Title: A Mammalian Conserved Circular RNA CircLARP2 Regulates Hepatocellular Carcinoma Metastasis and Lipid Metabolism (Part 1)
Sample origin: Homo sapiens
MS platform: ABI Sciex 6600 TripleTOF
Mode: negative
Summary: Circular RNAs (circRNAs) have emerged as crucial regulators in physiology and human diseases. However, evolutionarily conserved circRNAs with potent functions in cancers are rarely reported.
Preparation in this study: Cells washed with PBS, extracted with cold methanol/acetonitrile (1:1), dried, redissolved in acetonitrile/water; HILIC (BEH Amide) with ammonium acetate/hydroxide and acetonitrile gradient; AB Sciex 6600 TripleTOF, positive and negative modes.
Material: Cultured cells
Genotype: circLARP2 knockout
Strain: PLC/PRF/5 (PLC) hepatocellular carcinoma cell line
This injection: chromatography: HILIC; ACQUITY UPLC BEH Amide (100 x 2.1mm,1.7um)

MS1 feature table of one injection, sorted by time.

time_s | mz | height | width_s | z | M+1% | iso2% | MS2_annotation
232 | 155.046 | 2.6e5 | 3 | - | - | - | C6H7N2O3-
232 | 186.045 | 2.2e5 | 5 | - | - | - |
232 | 293.032 | 4.6e4 | 3 | - | - | - |
232 | 143.046 | 3.4e4 | 4 | 1 | 5 | - |
232 | 134.895 | 2.4e4 | 3 | - | - | - |
232 | 111.056 | 1.2e4 | 3 | - | - | - |
233 | 160.063 | 2.4e4 | 3 | 1 | 6 | - | C6H10NO4-
233 | 195.810 | 2.2e4 | 3 | - | - | - |
234 | 89.024 | 1.5e6 | 5 | 1 | 3 | 1 |
234 | 197.806 | 2.7e4 | 3 | - | - | - |
234 | 199.803 | 1.3e4 | 4 | - | - | - |
236 | 201.039 | 1.9e4 | 6 | 1 | 9 | - |
237 | 217.011 | 1.7e5 | 5 | 1 | 6 | 6 |
241 | 187.001 | 7.0e4 | 8 | 1 | 5 | 7 |
241 | 599.322 | 2.5e4 | 3 | 1 | 32 | 7 |
242 | 382.955 | 2.4e4 | 8 | 1 | 11 | 22 |
243 | 480.932 | 1.3e4 | 8 | 1 | 15 | 32 |
243 | 597.301 | 1.7e4 | 4 | 1 | 22 | - |
245 | 328.900 | 1.3e4 | 14 | - | - | - |
248 | 164.072 | 2.5e5 | 5 | 1 | 11 | 1 | C9H10NO2-
249 | 262.048 | 1.2e5 | 5 | 1 | 11 | - |
249 | 203.083 | 5.0e4 | 5 | 1 | 14 | - |
249 | 555.977 | 2.5e4 | 5 | 1 | 22 | - |
249 | 360.025 | 1.5e4 | 6 | 1 | 11 | - |
249 | 653.957 | 1.5e4 | 6 | - | - | - |
249 | 751.933 | 1.1e4 | 6 | - | - | - |
249 | 241.037 | 4.4e4 | 6 | 1 | 15 | - |
249 | 339.016 | 2.9e4 | 6 | 1 | 18 | - |
249 | 458.003 | 2.7e4 | 7 | 1 | 21 | 29 |
249 | 301.058 | 2.1e4 | 6 | - | - | - |
249 | 436.990 | 1.3e4 | 5 | 1 | 22 | 25 |
251 | 254.967 | 2.1e5 | 12 | 1 | 8 | 15 |
251 | 156.990 | 1.1e6 | 13 | 1 | 4 | 6 |
251 | 352.944 | 5.7e5 | 10 | 1 | 7 | 18 |
251 | 450.920 | 2.5e5 | 10 | 1 | 11 | 28 |
251 | 942.805 | 1.1e4 | 8 | - | - | - |
252 | 646.876 | 9.6e4 | 9 | 1 | 14 | 44 |
252 | 548.897 | 9.3e4 | 9 | 1 | 15 | 39 |
252 | 744.853 | 5.3e4 | 9 | 1 | 18 | 57 |
252 | 842.830 | 3.2e4 | 8 | 1 | 20 | 62 |
252 | 940.806 | 1.5e4 | 9 | - | - | - |
252 | 220.083 | 1.0e4 | 8 | - | - | - |
253 | 717.951 | 3.3e4 | 6 | 1 | 24 | 56 |
254 | 228.064 | 3.9e5 | 5 | 1 | 8 | 7 |
254 | 424.017 | 1.1e5 | 5 | 1 | 11 | 22 |
254 | 521.993 | 8.0e4 | 5 | 1 | 14 | 31 |
254 | 619.970 | 3.9e4 | 4 | - | - | - |
254 | 717.943 | 3.4e4 | 3 | 1 | 23 | 53 |
254 | 815.927 | 1.9e4 | 5 | 1 | 27 | 58 |
254 | 621.970 | 1.5e4 | 5 | 1 | 21 | 17 |
255 | 326.040 | 4.6e4 | 6 | 1 | 12 | 22 |
255 | 593.067 | 2.5e4 | 5 | 1 | 23 | 33 |
255 | 691.043 | 1.6e4 | 4 | 1 | 21 | 40 |
255 | 495.091 | 3.0e4 | 5 | 1 | 22 | 28 |
255 | 397.116 | 1.1e4 | 6 | 1 | 21 | - |
256 | 664.138 | 1.0e4 | 4 | 1 | 20 | 42 |
257 | 299.137 | 3.6e5 | 5 | 1 | 9 | 7 |
257 | 333.121 | 5.5e4 | 7 | 1 | 14 | - |
257 | 190.073 | 2.0e4 | 5 | 1 | 9 | - | C7H12NO5-
257 | 566.163 | 1.7e4 | 4 | 1 | 28 | 27 |
258 | 258.074 | 4.1e4 | 5 | 1 | 10 | 8 |
258 | 637.238 | 1.4e4 | 3 | - | - | - |
259 | 351.178 | 3.5e4 | 5 | - | - | - |
259 | 283.164 | 2.2e4 | 5 | - | - | - |
259 | 310.150 | 1.3e4 | 3 | - | - | - |
261 | 89.024 | 5.9e4 | 9 | - | - | - |
261 | 310.116 | 3.0e4 | 6 | 1 | 14 | - |
262 | 269.087 | 3.0e4 | 6 | 1 | 11 | 2 | C9H17O9-
262 | 367.104 | 7.2e4 | 8 | 1 | 14 | - |
263 | 366.108 | 1.8e4 | 8 | - | - | - |
263 | 277.072 | 1.3e4 | 10 | - | - | - |
264 | 385.162 | 1.4e4 | 7 | 1 | 18 | 9 |
264 | 119.035 | 1.0e4 | 9 | - | - | - |
264 | 179.056 | 1.5e5 | 10 | 1 | 7 | 2 |
265 | 130.087 | 1.3e6 | 7 | 1 | 5 | 1 |
265 | 351.175 | 7.3e4 | 8 | 1 | 17 | - |
265 | 220.082 | 4.5e4 | 11 | 1 | 11 | - |
265 | 310.149 | 2.6e4 | 4 | - | - | - |
266 | 215.032 | 5.3e4 | 6 | 1 | 7 | 32 |
269 | 257.061 | 1.6e4 | 15 | - | - | - |
270 | 146.046 | 1.2e5 | 8 | 1 | 8 | 2 |
270 | 256.059 | 1.8e5 | 11 | 1 | 8 | 31 |
270 | 408.131 | 3.6e4 | 6 | 1 | 19 | 5 |
271 | 367.132 | 4.1e4 | 4 | - | - | - |
271 | 449.160 | 2.2e4 | 7 | 1 | 23 | 10 |
272 | 218.103 | 1.2e6 | 8 | 1 | 7 | - |
272 | 387.139 | 1.2e4 | 7 | - | - | - |
273 | 439.193 | 3.6e4 | 8 | 1 | 19 | - |
273 | 459.194 | 1.1e4 | 5 | 1 | 18 | - | C18H32N2NaO10-
273 | 403.115 | 1.0e4 | 6 | 1 | 31 | 41 |
273 | 88.040 | 2.6e4 | 8 | 1 | 4 | - |
273 | 146.081 | 1.9e4 | 7 | - | - | - |
273 | 199.037 | 1.5e4 | 8 | 1 | 9 | - |
273 | 475.171 | 9.7e3 | 6 | - | - | - |
275 | 437.214 | 2.6e4 | 6 | 1 | 17 | - | C18H33N2O10-
277 | 148.044 | 7.5e4 | 9 | - | - | - |
277 | 116.036 | 1.6e4 | 5 | 1 | 7 | - |
277 | 335.049 | 1.1e4 | 8 | 1 | 23 | 22 |
279 | 369.133 | 3.4e4 | 9 | - | - | - |
283 | 61.988 | 1.4e4 | 13 | - | - | - |
